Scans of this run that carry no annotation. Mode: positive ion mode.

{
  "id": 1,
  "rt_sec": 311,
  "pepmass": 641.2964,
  "peak_list": [[641.2872, 100], [453.1773, 51], [471.1871, 25], [227.1286, 22], [415.1585, 16], [454.1955, 15], [639.4017, 14], [245.0686, 13], [227.0560, 12], [234.0807, 11], [412.2447, 11], [159.1090, 10], [606.0043, 10], [638.3871, 10], [639.3492, 10], [183.0762, 9], [319.1262, 9], [349.1693, 9]]
}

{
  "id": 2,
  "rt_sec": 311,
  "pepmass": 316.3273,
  "peak_list": [[149.0609, 100], [150.0622, 27], [106.0887, 26], [149.1355, 22], [105.0348, 20], [102.0942, 19], [265.1887, 16], [171.0411, 16], [202.0853, 16], [123.1202, 15], [162.1351, 15], [284.1047, 15], [147.1136, 14], [109.0980, 13], [193.1646, 13], [179.1033, 12], [191.0703, 12], [216.0865, 12]]
}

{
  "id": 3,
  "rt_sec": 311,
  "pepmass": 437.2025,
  "peak_list": [[417.2774, 100], [435.2851, 79], [435.2377, 50], [135.0470, 48], [308.1615, 47], [120.0872, 43], [280.1642, 43], [177.0948, 40], [175.1423, 38], [266.1673, 38], [300.1074, 38], [301.1898, 38], [397.1590, 38], [91.0534, 34], [93.0467, 34], [303.1171, 34], [393.2226, 34], [421.3119, 34]]
}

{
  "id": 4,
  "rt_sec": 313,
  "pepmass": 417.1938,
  "peak_list": [[417.1888, 100], [119.0845, 15], [120.0885, 7], [415.2144, 6], [135.1277, 6], [184.0726, 6], [91.0590, 5], [229.1216, 5], [152.9527, 5], [334.1724, 5], [396.1805, 5], [253.9177, 5], [283.1534, 5], [118.0738, 5], [135.0800, 5], [282.1408, 5], [287.2260, 5], [398.2608, 5]]
}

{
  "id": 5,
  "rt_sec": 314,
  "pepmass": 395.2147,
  "peak_list": [[177.0916, 100], [105.0344, 21], [201.1096, 21], [178.0941, 12], [273.1752, 12], [364.1606, 7], [135.0770, 7], [361.1696, 7], [193.1175, 7], [107.0847, 6], [123.0454, 6], [147.1183, 6], [275.1748, 6], [115.0602, 6], [207.1358, 6], [311.1244, 6], [331.1737, 6], [358.2097, 6]]
}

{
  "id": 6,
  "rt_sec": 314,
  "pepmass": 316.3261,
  "peak_list": [[163.0749, 100], [149.0597, 82], [105.0322, 52], [115.0559, 29], [281.2099, 29], [151.1509, 20], [125.1036, 19], [128.0314, 19], [133.0971, 19], [284.1480, 18], [263.2333, 17], [211.2044, 16], [231.0577, 16], [273.2521, 16], [129.0525, 16], [261.2244, 16], [308.1159, 16], [110.1011, 15]]
}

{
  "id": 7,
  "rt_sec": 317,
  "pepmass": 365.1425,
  "peak_list": [[363.2174, 100], [319.2176, 64], [171.0982, 58], [341.1504, 58], [153.0955, 53], [275.1961, 53], [135.0816, 51], [187.1416, 49], [219.0659, 49], [260.1139, 49], [326.1280, 49], [347.2474, 49], [184.1025, 47], [185.0289, 47], [213.0112, 47], [311.2508, 47], [105.0332, 44], [229.0796, 44]]
}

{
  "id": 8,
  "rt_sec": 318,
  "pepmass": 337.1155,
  "peak_list": [[335.2220, 100], [321.3202, 26], [119.0870, 24], [167.0062, 24], [176.0010, 24], [194.1189, 23], [211.0397, 23], [289.2175, 23], [335.1786, 23], [308.1786, 22], [217.1279, 21], [225.2142, 21], [235.0793, 21], [321.1954, 21], [335.0562, 21]]
}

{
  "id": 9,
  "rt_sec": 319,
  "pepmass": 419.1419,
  "peak_list": [[417.2626, 100], [119.0827, 87], [389.0909, 70], [373.0532, 63], [328.0614, 57], [331.0454, 53], [265.2240, 52], [290.0809, 52], [109.0979, 50], [170.0724, 50], [251.0493, 47], [177.0576, 45], [158.0823, 43], [278.9971, 42], [139.0547, 40], [185.0856, 40], [195.0646, 40], [233.1481, 40]]
}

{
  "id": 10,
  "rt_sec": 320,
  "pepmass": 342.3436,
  "peak_list": [[163.0750, 100], [105.0344, 85], [164.0817, 65], [283.0276, 53], [340.1070, 29], [252.0615, 26], [287.0172, 26], [78.8817, 24], [92.9316, 24], [157.1040, 24], [150.0603, 23], [151.1167, 23], [226.2178, 23], [249.1502, 23], [278.0846, 23], [95.0876, 22], [175.1027, 22], [190.0958, 22]]
}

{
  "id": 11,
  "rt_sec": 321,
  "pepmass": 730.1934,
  "peak_list": [[434.0764, 100], [416.0653, 70], [149.0604, 38], [435.0816, 27], [105.0342, 21], [197.0156, 19], [417.0744, 16], [730.1862, 16], [215.0258, 14], [179.0020, 11], [337.1030, 11], [415.0424, 11], [244.1700, 10], [417.2659, 10], [435.1263, 10], [485.3425, 10], [276.0164, 9], [309.0437, 9]]
}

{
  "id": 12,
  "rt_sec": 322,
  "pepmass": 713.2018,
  "peak_list": [[399.0763, 100], [417.0856, 39], [267.0514, 21], [149.0611, 21], [400.0734, 19], [285.0630, 18], [418.0871, 18], [711.3311, 17], [105.0338, 15], [419.0906, 15], [395.2040, 12], [199.1202, 11], [401.0829, 11], [695.4390, 11], [709.4286, 11], [178.9991, 10], [164.9674, 10], [205.0065, 10]]
}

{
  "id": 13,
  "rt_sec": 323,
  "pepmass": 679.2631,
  "peak_list": [[365.1360, 100], [337.1058, 60], [366.1354, 19], [338.1091, 16], [253.1391, 12], [677.3702, 10], [677.2666, 9], [379.1577, 9], [267.1964, 8], [299.1574, 8], [524.0914, 8], [227.1278, 8], [282.2110, 8], [650.5480, 8], [379.1925, 8], [183.1218, 7], [254.1428, 7], [372.0948, 7]]
}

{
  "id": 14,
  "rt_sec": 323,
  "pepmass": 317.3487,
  "peak_list": [[149.0602, 100], [105.0343, 21], [150.0632, 12], [106.0363, 3]]
}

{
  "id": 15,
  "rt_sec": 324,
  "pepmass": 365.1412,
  "peak_list": [[365.1365, 100], [150.1286, 7], [346.1776, 7], [348.1483, 7], [100.0906, 7], [200.1371, 7], [323.1676, 6], [337.1742, 6], [363.1505, 6], [123.0486, 6], [145.1069, 6], [338.1862, 6], [363.2092, 6], [97.9678, 6], [105.0353, 6], [110.9749, 6], [121.0674, 6], [139.1181, 6]]
}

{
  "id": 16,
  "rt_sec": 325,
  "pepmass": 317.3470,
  "peak_list": [[149.0603, 100], [105.0339, 29], [150.0620, 23], [264.2313, 6], [299.2547, 5], [263.2383, 5], [175.1450, 5], [106.0391, 5], [193.1611, 5], [159.9678, 4], [281.2506, 4], [161.1290, 4], [183.0359, 3], [279.2332, 3], [298.1613, 3], [193.1315, 3], [228.0608, 3], [105.0740, 3]]
}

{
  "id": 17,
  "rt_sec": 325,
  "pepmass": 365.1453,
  "peak_list": [[203.0645, 100], [281.1268, 100], [149.0175, 96], [202.9681, 96], [245.1063, 96], [362.2419, 96], [363.2498, 96], [363.2098, 92], [121.0675, 88], [309.1326, 88], [323.1734, 88], [101.0597, 84], [262.1477, 84], [285.2922, 84], [319.1787, 84], [322.1407, 84], [334.0857, 84], [247.1587, 80]]
}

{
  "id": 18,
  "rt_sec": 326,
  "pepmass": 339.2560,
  "peak_list": [[337.1040, 100], [141.9597, 5], [337.2335, 3], [230.0949, 3], [212.0861, 3], [159.1191, 2], [303.2221, 2], [139.0736, 2], [315.6649, 2]]
}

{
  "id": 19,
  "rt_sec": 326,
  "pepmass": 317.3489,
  "peak_list": [[149.0606, 100], [150.0626, 21], [105.0345, 20], [263.2325, 20], [111.1195, 12], [95.0879, 10], [281.2481, 8], [149.1339, 8], [211.1091, 8], [246.2335, 8], [279.2365, 7], [106.0360, 7], [151.1116, 7], [231.1213, 7], [279.1135, 7], [306.1683, 6], [137.1367, 6], [161.1356, 6]]
}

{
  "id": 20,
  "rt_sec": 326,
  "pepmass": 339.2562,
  "peak_list": [[337.1048, 100], [141.9591, 3], [247.1210, 3], [275.1179, 3], [337.2345, 3], [119.0828, 3], [99.9574, 2], [257.1213, 2], [251.1534, 2], [196.0518, 2], [229.1097, 2], [265.1378, 2], [189.1268, 2], [249.1755, 2]]
}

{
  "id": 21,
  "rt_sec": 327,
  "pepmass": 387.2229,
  "peak_list": [[191.1066, 100], [237.1474, 36], [173.0957, 21], [254.2455, 20], [282.2781, 19], [283.2903, 11], [135.0802, 11], [227.1268, 11], [147.0812, 10], [107.0491, 10], [145.0651, 10], [238.1519, 10], [117.0705, 10], [192.1085, 8], [365.1265, 8], [158.0788, 7], [245.1404, 7], [284.2822, 7]]
}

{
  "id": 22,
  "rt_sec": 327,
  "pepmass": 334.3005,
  "peak_list": [[149.0599, 100], [105.0336, 73], [150.0622, 39], [332.3137, 17], [106.0352, 11], [284.2904, 10], [281.2500, 9], [229.1143, 9], [326.1618, 9], [193.1591, 9], [133.1018, 8], [183.1730, 8], [297.1972, 8], [179.0846, 8], [181.0883, 8], [293.1735, 8], [332.6589, 8], [245.2307, 7]]
}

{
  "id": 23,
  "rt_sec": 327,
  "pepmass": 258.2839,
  "peak_list": [[163.0761, 100], [240.2671, 86], [256.1976, 41], [95.0875, 37], [151.1021, 37], [247.0991, 36], [110.1095, 34], [243.2018, 34], [240.2900, 33], [207.1730, 31], [103.0540, 30], [193.2005, 30], [211.0080, 29], [231.1122, 29], [123.1192, 27], [143.1090, 27], [205.1975, 27], [241.1135, 27]]
}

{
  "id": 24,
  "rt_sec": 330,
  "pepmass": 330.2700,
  "peak_list": [[149.0602, 100], [105.0319, 29], [277.2128, 15], [295.2246, 14], [150.0663, 11], [125.0926, 11], [95.0853, 10], [141.1301, 10], [211.1338, 9], [328.1935, 8], [328.3467, 8], [151.1093, 7], [249.2215, 7], [296.2264, 7], [171.1033, 6], [310.1677, 6], [223.2047, 6], [107.0888, 6]]
}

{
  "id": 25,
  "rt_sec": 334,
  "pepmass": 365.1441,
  "peak_list": [[199.1705, 100], [159.1089, 60], [148.0457, 58], [363.2582, 58], [271.2314, 51], [163.0755, 49], [323.1208, 49], [362.2888, 49], [195.1091, 47], [267.1573, 47], [303.2391, 47], [309.1113, 47], [348.2223, 47], [349.2624, 47], [268.1266, 44], [325.1462, 44], [341.1361, 44], [253.1928, 42]]
}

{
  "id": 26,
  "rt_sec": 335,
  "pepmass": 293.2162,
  "peak_list": [[151.1128, 100], [291.1923, 52], [109.1033, 49], [137.0963, 49], [223.1310, 49], [275.2013, 47], [147.1231, 40], [210.0848, 32], [105.0710, 31], [149.0952, 31], [163.0730, 31], [203.1039, 31], [203.1266, 31], [219.0981, 31], [123.0822, 30], [139.1158, 30], [161.1012, 30], [259.2085, 30]]
}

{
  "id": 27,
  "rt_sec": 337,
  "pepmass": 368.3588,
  "peak_list": [[366.1426, 100], [351.2506, 32], [349.2321, 30], [147.0368, 23], [120.1032, 22], [349.2841, 21], [105.0678, 21], [244.0986, 20], [268.9769, 19], [189.9259, 18], [351.1444, 18], [102.0955, 17], [125.1348, 17], [139.1110, 17], [265.1852, 17], [325.1806, 17], [329.9158, 17], [359.2578, 15]]
}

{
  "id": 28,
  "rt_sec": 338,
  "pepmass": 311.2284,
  "peak_list": [[293.2123, 100], [294.2134, 38], [309.1372, 22], [107.0868, 16], [295.2198, 12], [151.9832, 11], [281.1501, 11], [111.0818, 10], [115.0859, 10], [143.0808, 9], [195.1731, 9], [240.1607, 9], [251.2071, 9], [133.0653, 8], [249.0501, 8], [264.1989, 8], [125.0984, 8], [142.9381, 8]]
}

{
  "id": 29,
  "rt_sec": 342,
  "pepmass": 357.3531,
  "peak_list": [[296.2941, 100], [163.0764, 63], [297.2986, 39], [105.0309, 10], [329.1726, 8], [141.0948, 8], [218.1576, 7], [229.0496, 7], [298.2813, 7], [342.2971, 7], [181.1257, 6], [297.2144, 6], [298.3123, 6], [200.1287, 6], [211.0947, 6], [281.0734, 6], [310.1925, 6], [319.2674, 6]]
}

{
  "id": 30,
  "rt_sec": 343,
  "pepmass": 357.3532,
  "peak_list": [[296.2950, 100], [163.0747, 65], [357.3479, 47], [297.2984, 30], [105.0340, 14], [355.3718, 8], [355.2867, 8], [321.2204, 7], [109.1107, 7], [219.2247, 7], [275.1121, 6], [289.9483, 6], [135.0492, 6], [139.1133, 6], [153.1422, 6], [217.0489, 6], [285.1599, 6], [294.2739, 6]]
}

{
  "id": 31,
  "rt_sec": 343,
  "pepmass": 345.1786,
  "peak_list": [[163.0755, 100], [123.1169, 54], [343.2262, 54], [97.0999, 41], [105.0329, 40], [219.1070, 40], [226.1789, 38], [120.1024, 37], [164.0771, 37], [305.2401, 37], [128.0674, 35], [110.9728, 33], [228.1596, 33], [270.0573, 33], [285.1812, 33], [297.2896, 33], [102.0895, 32], [119.0523, 32]]
}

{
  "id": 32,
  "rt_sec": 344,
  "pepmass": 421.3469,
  "peak_list": [[318.2769, 100], [126.0524, 62], [361.1321, 53], [191.1075, 46], [363.3316, 42], [135.1371, 35], [93.0697, 32], [117.0715, 32], [136.0864, 31], [276.1487, 31], [283.1759, 31], [193.1232, 30], [364.3468, 30], [406.3322, 30], [416.9933, 30], [319.2177, 28], [414.4962, 28], [125.0948, 27]]
}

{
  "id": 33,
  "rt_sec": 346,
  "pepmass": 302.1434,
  "peak_list": [[163.0760, 100], [105.0335, 23], [164.0765, 15], [128.9668, 6], [106.0353, 5], [227.0889, 5], [265.1821, 5], [265.0915, 4], [165.0809, 4], [181.9347, 4], [237.1446, 4], [249.2163, 4], [114.0644, 3], [137.1367, 3], [219.1159, 3], [257.1692, 3], [285.2787, 3]]
}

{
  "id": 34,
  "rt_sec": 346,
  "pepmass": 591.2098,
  "peak_list": [[307.0938, 100], [308.0997, 34], [227.2014, 8], [309.1008, 8], [105.0334, 5], [349.1841, 4], [581.3439, 4], [588.3737, 4], [115.0773, 4], [228.2025, 4], [302.6787, 4], [576.6747, 3], [414.3949, 3], [309.2373, 3], [183.1720, 3], [317.2032, 3], [408.9010, 3], [496.3101, 3]]
}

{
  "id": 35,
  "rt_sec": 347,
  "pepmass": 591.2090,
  "peak_list": [[307.0930, 100], [308.0970, 20], [227.2011, 12], [228.2023, 9], [183.1754, 8], [105.0353, 6], [163.0764, 6], [133.0860, 6], [371.2135, 6], [177.1120, 5], [554.3228, 5], [588.3597, 5], [589.3890, 4], [387.2587, 4], [170.9995, 4], [217.1534, 4], [290.1923, 4], [540.8036, 4]]
}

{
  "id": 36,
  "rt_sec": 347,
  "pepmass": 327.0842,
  "peak_list": [[215.0285, 100], [168.0597, 69], [181.1017, 69], [142.1335, 64], [145.0710, 64], [169.1275, 64], [129.9893, 62], [285.2777, 59], [289.1433, 59], [295.1646, 59], [105.0699, 56], [251.0558, 56], [157.1041, 54], [265.2534, 54], [119.0893, 51], [152.0658, 51], [165.1233, 51], [233.0407, 51]]
}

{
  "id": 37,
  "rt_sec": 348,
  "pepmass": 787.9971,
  "peak_list": [[227.2017, 100], [785.5062, 44], [133.0858, 34], [746.4332, 22], [784.3139, 22], [786.0073, 22], [778.0082, 21], [177.1129, 17], [438.2301, 16], [786.4576, 16], [109.1063, 15], [187.1144, 14], [614.3629, 14], [785.3428, 14], [526.3014, 14], [146.0905, 13], [223.1485, 13], [349.1788, 13]]
}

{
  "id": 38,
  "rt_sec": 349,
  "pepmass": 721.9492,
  "peak_list": [[227.1995, 100], [719.4693, 48], [721.9467, 39], [719.9622, 29], [228.2041, 18], [714.4316, 15], [403.2343, 13], [713.4277, 12], [516.2971, 11], [534.2769, 11], [703.7532, 10], [217.1033, 10], [527.6936, 10], [647.1402, 10], [429.2371, 9], [445.1327, 9], [680.3945, 9], [720.3796, 9]]
}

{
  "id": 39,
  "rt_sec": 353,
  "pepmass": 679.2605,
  "peak_list": [[337.1038, 100], [365.1370, 82], [338.1078, 30], [366.1379, 23], [339.1143, 19], [353.1990, 16], [335.1889, 13], [677.3425, 13], [317.1802, 12], [337.1900, 11], [233.0781, 10], [211.1277, 9], [337.2445, 8], [669.9453, 8], [123.0818, 8], [139.0783, 8], [340.1269, 8], [245.1530, 8]]
}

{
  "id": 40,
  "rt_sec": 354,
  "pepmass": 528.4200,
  "peak_list": [[511.3830, 100], [133.0856, 37], [512.3847, 29], [177.1120, 27], [371.2250, 19], [467.3574, 18], [273.2414, 15], [229.2160, 12], [513.4075, 11], [265.1634, 10], [354.1353, 10], [105.0333, 10], [423.3468, 10], [141.1644, 9], [360.1883, 8], [221.1429, 8], [283.1680, 8], [473.3620, 8]]
}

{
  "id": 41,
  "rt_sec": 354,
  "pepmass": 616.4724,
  "peak_list": [[599.4344, 100], [600.4403, 45], [133.0871, 42], [177.1127, 35], [265.1679, 17], [229.2140, 16], [365.1323, 15], [273.2399, 14], [459.2806, 12], [601.4434, 12], [341.9700, 11], [205.1379, 10], [426.2274, 10], [222.1459, 10], [274.2393, 10], [108.0829, 9], [317.1773, 9], [459.3382, 9]]
}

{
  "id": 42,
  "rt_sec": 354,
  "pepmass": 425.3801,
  "peak_list": [[322.3110, 100], [323.3147, 34], [324.3176, 5], [177.1116, 5], [133.0858, 3], [340.1929, 3], [112.0836, 3], [253.1523, 2]]
}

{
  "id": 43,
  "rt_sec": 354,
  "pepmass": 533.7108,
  "peak_list": [[362.1300, 100], [105.0334, 50], [531.3594, 50], [530.4111, 33], [504.1316, 31], [198.0137, 29], [335.2278, 25], [503.1364, 24], [363.1378, 23], [362.1967, 22], [225.1160, 21], [364.0966, 21], [178.9969, 20], [189.0231, 20], [363.6794, 20], [510.3244, 20], [215.1086, 19], [245.1375, 19]]
}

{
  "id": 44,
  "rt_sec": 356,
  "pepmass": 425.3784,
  "peak_list": [[322.3096, 100], [323.3114, 36], [99.0570, 8], [235.1405, 6], [284.1483, 6], [122.0692, 6], [89.0611, 6], [121.1003, 6], [153.0931, 6], [107.0910, 5], [131.1069, 5], [203.0248, 5], [283.1772, 5], [286.1256, 5], [134.9546, 5], [235.1710, 5], [325.3279, 5], [402.6975, 5]]
}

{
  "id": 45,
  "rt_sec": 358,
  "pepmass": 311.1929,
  "peak_list": [[135.0440, 100], [161.0980, 39], [162.1006, 18], [136.0481, 16], [291.1993, 16], [309.1298, 13], [155.1483, 9], [123.0818, 8], [212.1766, 8], [111.0798, 8], [111.9910, 8], [277.2105, 8], [292.2010, 8], [135.0772, 8], [139.0737, 8], [208.2134, 8], [125.0616, 7], [127.1513, 7]]
}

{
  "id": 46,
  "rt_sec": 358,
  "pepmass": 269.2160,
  "peak_list": [[205.1951, 100], [121.1022, 48], [215.1794, 46], [135.1174, 33], [206.2008, 27], [123.1169, 23], [149.1340, 21], [233.1914, 18], [159.1160, 12], [163.1476, 11], [133.0998, 11], [267.1553, 11], [216.1824, 11], [135.0801, 9], [136.1227, 9], [93.0684, 9], [234.1949, 9], [139.0751, 9]]
}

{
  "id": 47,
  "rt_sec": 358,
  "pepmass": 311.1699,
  "peak_list": [[135.0447, 100], [161.0960, 54], [136.0476, 20], [311.1717, 19], [162.1013, 11], [263.2019, 10], [107.0465, 9], [279.1668, 8], [85.0748, 8], [117.0691, 8], [105.0695, 7], [134.8807, 7], [153.0882, 7], [160.0031, 7], [104.0636, 7], [119.0828, 7], [163.0732, 7], [165.0876, 7]]
}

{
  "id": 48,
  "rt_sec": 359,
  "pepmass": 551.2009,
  "peak_list": [[149.0599, 100], [193.0864, 44], [341.1030, 18], [105.0328, 16], [150.0624, 11], [385.1270, 7], [194.0903, 6], [151.0826, 6], [526.9993, 6], [342.1007, 5], [530.9821, 5], [134.0899, 5], [153.0955, 5], [383.6618, 5], [549.2136, 5], [185.1263, 5], [269.2053, 5], [347.1474, 5]]
}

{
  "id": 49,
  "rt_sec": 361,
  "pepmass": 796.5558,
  "peak_list": [[233.1901, 100], [234.1917, 76], [779.5165, 74], [110.1075, 62], [794.5131, 52], [626.8738, 50], [780.5226, 50], [147.0774, 48], [547.3052, 48], [692.7262, 48], [133.0811, 46], [265.1531, 46], [394.3510, 46], [766.7533, 46], [119.0438, 44], [135.0817, 44], [451.2567, 44], [709.1061, 44]]
}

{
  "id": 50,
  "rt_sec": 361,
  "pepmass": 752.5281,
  "peak_list": [[735.4844, 100], [105.0333, 61], [233.1905, 49], [133.0850, 44], [749.4031, 44], [209.0058, 38], [201.0946, 36], [219.1337, 36], [259.2138, 36], [542.3862, 36], [119.0915, 35], [322.2371, 35], [522.8181, 35], [746.9757, 35], [149.0927, 33], [152.0789, 33], [121.0675, 32], [223.1307, 32]]
}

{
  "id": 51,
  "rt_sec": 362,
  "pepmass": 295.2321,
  "peak_list": [[179.1432, 100], [277.2189, 46], [135.1175, 26], [147.1167, 15], [221.1527, 15], [161.1331, 14], [105.0692, 13], [157.0855, 13], [123.1156, 12], [149.1331, 11], [160.9910, 11], [259.2035, 11], [121.1028, 9], [178.9995, 9], [111.0902, 9], [137.1320, 9], [139.1111, 9], [293.0306, 9]]
}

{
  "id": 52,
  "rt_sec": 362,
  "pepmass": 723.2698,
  "peak_list": [[381.1113, 100], [382.1123, 48], [721.4768, 10], [383.1125, 10], [365.1348, 8], [379.1545, 6], [297.9244, 5], [341.8853, 5], [177.1636, 4], [362.1340, 4], [259.1177, 4], [342.1832, 4], [380.7119, 4], [103.0560, 4], [684.3687, 4], [604.3708, 4], [141.9700, 4], [243.1524, 4]]
}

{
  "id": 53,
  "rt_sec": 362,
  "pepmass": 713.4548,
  "peak_list": [[366.1391, 100], [367.1420, 96], [365.1350, 46], [368.1426, 40], [133.0835, 9], [367.1872, 8], [373.2004, 8], [105.0353, 7], [711.5303, 7], [711.4124, 6], [369.1499, 6], [710.5109, 5], [119.0893, 5], [125.0659, 5], [229.0797, 5], [213.1100, 5], [228.1238, 4], [243.1105, 4]]
}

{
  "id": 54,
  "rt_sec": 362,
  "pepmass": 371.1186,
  "peak_list": [[105.0344, 100], [163.0761, 87], [371.1160, 41], [369.1509, 32], [164.0799, 24], [368.1435, 24], [237.0049, 17], [309.0959, 15], [310.0956, 15], [106.0351, 13], [369.2244, 13], [247.0024, 10], [369.1137, 10], [165.0776, 10], [339.0240, 10], [234.0108, 10], [132.9780, 9], [182.9686, 9]]
}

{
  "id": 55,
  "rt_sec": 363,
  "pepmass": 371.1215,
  "peak_list": [[163.0754, 100], [105.0339, 44], [368.1450, 11], [357.0453, 8], [164.0787, 6], [106.0376, 6], [313.0576, 5], [309.0961, 4], [166.9961, 4], [369.1180, 4], [295.0396, 4], [237.0161, 4], [369.1398, 3], [133.1018, 3], [210.9927, 3], [125.1371, 3], [165.0200, 3], [219.9997, 3]]
}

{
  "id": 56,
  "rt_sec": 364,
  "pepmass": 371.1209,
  "peak_list": [[163.0762, 100], [105.0340, 72], [309.0934, 20], [164.0804, 12], [369.1155, 10], [359.0397, 8], [311.0498, 8], [311.0229, 6], [368.1453, 6], [235.0154, 5], [310.0942, 5], [257.0082, 5], [293.0329, 5], [183.1407, 5], [265.0058, 5], [106.0341, 5], [190.9966, 5], [196.2021, 5]]
}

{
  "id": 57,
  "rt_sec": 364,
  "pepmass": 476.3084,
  "peak_list": [[191.1065, 100], [309.2066, 34], [135.0797, 32], [192.1106, 22], [107.0497, 18], [173.0960, 13], [132.1020, 10], [163.0768, 10], [323.1671, 10], [174.1004, 9], [246.1032, 7], [457.3366, 7], [95.0538, 7], [253.1408, 7], [121.0324, 7], [218.1253, 7], [278.1346, 7], [114.0453, 6]]
}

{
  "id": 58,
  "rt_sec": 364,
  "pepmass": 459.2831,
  "peak_list": [[191.1061, 100], [135.0823, 27], [163.0759, 19], [323.1648, 18], [309.2072, 17], [173.0973, 15], [192.1116, 13], [253.1438, 12], [193.1093, 11], [105.0313, 9], [235.1363, 9], [414.0794, 9], [252.1217, 8], [324.1755, 8], [161.0955, 7], [217.9579, 7], [221.1276, 7], [285.2384, 7]]
}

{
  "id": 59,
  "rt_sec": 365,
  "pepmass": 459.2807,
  "peak_list": [[191.1073, 100], [163.0769, 23], [135.0798, 20], [338.0439, 18], [323.1649, 18], [173.0957, 18], [270.2436, 17], [309.2090, 15], [192.1133, 12], [209.1198, 12], [294.0149, 12], [414.0771, 12], [147.0773, 11], [119.0827, 10], [315.9933, 9], [177.1635, 9], [310.2115, 9], [253.1434, 8]]
}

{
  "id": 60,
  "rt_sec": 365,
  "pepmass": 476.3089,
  "peak_list": [[191.1070, 100], [192.1094, 19], [309.2048, 16], [135.0795, 15], [227.1967, 11], [393.2696, 8], [458.3412, 8], [107.0482, 8], [435.0849, 8], [105.0372, 7], [145.0637, 7], [287.2363, 7], [397.6938, 7], [328.0731, 7], [163.0867, 7], [310.2098, 7], [311.1771, 7], [474.7403, 7]]
}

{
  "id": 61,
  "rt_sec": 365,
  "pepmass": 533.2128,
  "peak_list": [[362.1288, 100], [503.1362, 26], [399.1094, 22], [163.0751, 19], [363.1293, 19], [105.0335, 16], [400.1143, 14], [301.1104, 9], [381.1017, 8], [504.1454, 7], [531.3699, 7], [521.1467, 7], [382.1119, 6], [160.9852, 5], [313.0976, 5], [277.0761, 5], [301.0337, 5], [197.0088, 4]]
}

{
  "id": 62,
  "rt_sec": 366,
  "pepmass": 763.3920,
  "peak_list": [[421.2326, 100], [422.2359, 22], [365.1346, 15], [146.9818, 6], [221.0551, 5], [366.1388, 4], [321.1434, 4], [423.2386, 4], [437.0815, 2]]
}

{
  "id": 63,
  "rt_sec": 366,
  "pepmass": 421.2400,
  "peak_list": [[421.2338, 100], [129.0909, 13], [164.0774, 11], [321.1439, 9], [405.3626, 6], [105.0413, 6], [131.0863, 6], [165.0890, 6], [417.0661, 6], [203.0388, 6], [135.1139, 5], [154.9806, 5], [407.0375, 5], [220.1415, 5]]
}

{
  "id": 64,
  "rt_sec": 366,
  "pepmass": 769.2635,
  "peak_list": [[427.1050, 100], [428.1103, 42], [445.1171, 40], [422.2366, 29], [365.1396, 27], [423.2365, 25], [163.0748, 24], [424.2485, 15], [429.1122, 15], [179.0038, 14], [421.2308, 13], [323.0810, 12], [446.1190, 12], [455.7357, 11], [351.7184, 10], [587.2884, 10], [313.0527, 10], [429.1585, 10]]
}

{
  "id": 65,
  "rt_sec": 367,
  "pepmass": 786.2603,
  "peak_list": [[462.1070, 100], [444.0970, 48], [163.0762, 30], [463.1099, 30], [445.0944, 30], [105.0354, 18], [133.1017, 16], [197.0105, 15], [365.1375, 13], [340.0632, 12], [160.9875, 12], [445.2582, 11], [253.0220, 10], [253.0789, 10], [604.2726, 10], [109.0647, 9], [138.1022, 9], [293.1086, 9]]
}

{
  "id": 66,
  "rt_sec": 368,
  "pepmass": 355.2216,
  "peak_list": [[107.0706, 100], [187.0289, 22], [254.2494, 15], [108.0712, 13], [109.0763, 12], [275.2551, 12], [169.1906, 9], [132.0716, 9], [101.0397, 8], [295.3084, 8], [109.1042, 7], [129.0876, 7], [255.2479, 7], [317.2210, 7], [124.9924, 7], [163.0224, 7], [193.1619, 6], [81.0758, 6]]
}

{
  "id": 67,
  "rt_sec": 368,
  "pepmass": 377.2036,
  "peak_list": [[297.2408, 100], [298.2398, 21], [113.0581, 6], [191.1061, 6], [92.0655, 5], [189.1679, 5], [265.0268, 5], [149.0612, 5], [167.1374, 5], [190.0850, 5], [335.1439, 5], [338.2119, 5]]
}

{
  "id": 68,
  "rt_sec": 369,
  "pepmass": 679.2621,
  "peak_list": [[365.1368, 100], [337.1035, 65], [366.1377, 54], [338.1037, 19], [347.1894, 14], [495.2926, 13], [208.1358, 12], [241.1414, 11], [107.0848, 11], [126.1354, 11], [298.8516, 11], [677.4103, 11], [103.0379, 10], [600.4767, 10], [133.0903, 10], [138.0976, 10], [244.1268, 10], [381.0960, 10]]
}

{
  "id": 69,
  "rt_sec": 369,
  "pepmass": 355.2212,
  "peak_list": [[107.0713, 100], [187.0279, 12], [275.2570, 10], [255.2497, 7], [129.0571, 7], [198.1060, 7], [254.2480, 6], [227.2029, 6], [105.0292, 6], [184.1295, 6], [214.2289, 6], [108.0694, 5], [124.9913, 5], [135.1210, 5], [254.1969, 5], [223.1753, 5], [276.2659, 5], [338.2192, 5]]
}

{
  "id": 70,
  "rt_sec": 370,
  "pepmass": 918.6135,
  "peak_list": [[227.2013, 100], [789.9880, 39], [677.9771, 26], [228.2056, 20], [321.9288, 14], [565.9626, 14], [563.9879, 13], [453.9481, 10], [247.9335, 9], [678.9778, 8], [248.9170, 8], [454.9331, 8], [431.9521, 7], [901.5652, 7], [299.9291, 7], [342.9180, 7], [790.9911, 6], [319.9390, 6]]
}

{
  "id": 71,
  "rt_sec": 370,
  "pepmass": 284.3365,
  "peak_list": [[237.2242, 100], [238.2218, 44], [149.1326, 43], [98.0662, 31], [141.0288, 29], [163.1443, 29], [165.1259, 29], [282.2713, 29], [194.1607, 27], [267.2369, 25]]
}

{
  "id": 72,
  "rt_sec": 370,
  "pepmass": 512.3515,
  "peak_list": [[227.2004, 100], [503.8332, 49], [228.2038, 29], [133.0858, 18], [506.3022, 17], [99.0444, 16], [495.3246, 14], [504.8310, 14], [95.0842, 14], [506.8095, 13], [509.2918, 13], [411.1798, 12], [504.3195, 12], [381.7445, 11], [252.0586, 11], [364.1913, 11], [428.7224, 11], [507.3216, 10]]
}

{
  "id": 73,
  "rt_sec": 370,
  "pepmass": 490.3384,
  "peak_list": [[227.2004, 100], [481.8167, 65], [484.2933, 34], [482.3149, 31], [228.2058, 29], [473.3015, 18], [484.8110, 17], [482.8234, 16], [133.0858, 15], [390.7311, 12], [441.2988, 11], [471.3723, 11], [453.3442, 11], [212.1678, 10], [285.1579, 10], [481.7406, 10], [149.1340, 10], [218.1606, 10]]
}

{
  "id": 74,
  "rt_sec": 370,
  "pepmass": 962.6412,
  "peak_list": [[227.2009, 100], [228.2032, 25], [229.2031, 19], [377.1923, 14], [945.5912, 14], [297.2376, 12], [399.1784, 12], [415.1563, 12], [959.5402, 10], [351.2156, 10], [137.0622, 9], [141.0524, 9], [155.0773, 9], [376.9005, 9], [379.1851, 9], [413.3961, 9], [918.4595, 9], [227.2898, 8]]
}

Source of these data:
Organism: Homo sapiens
Mass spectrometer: maXis
Study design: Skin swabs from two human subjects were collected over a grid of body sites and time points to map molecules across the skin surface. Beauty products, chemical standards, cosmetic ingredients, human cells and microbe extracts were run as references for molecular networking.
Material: skin swab
Study: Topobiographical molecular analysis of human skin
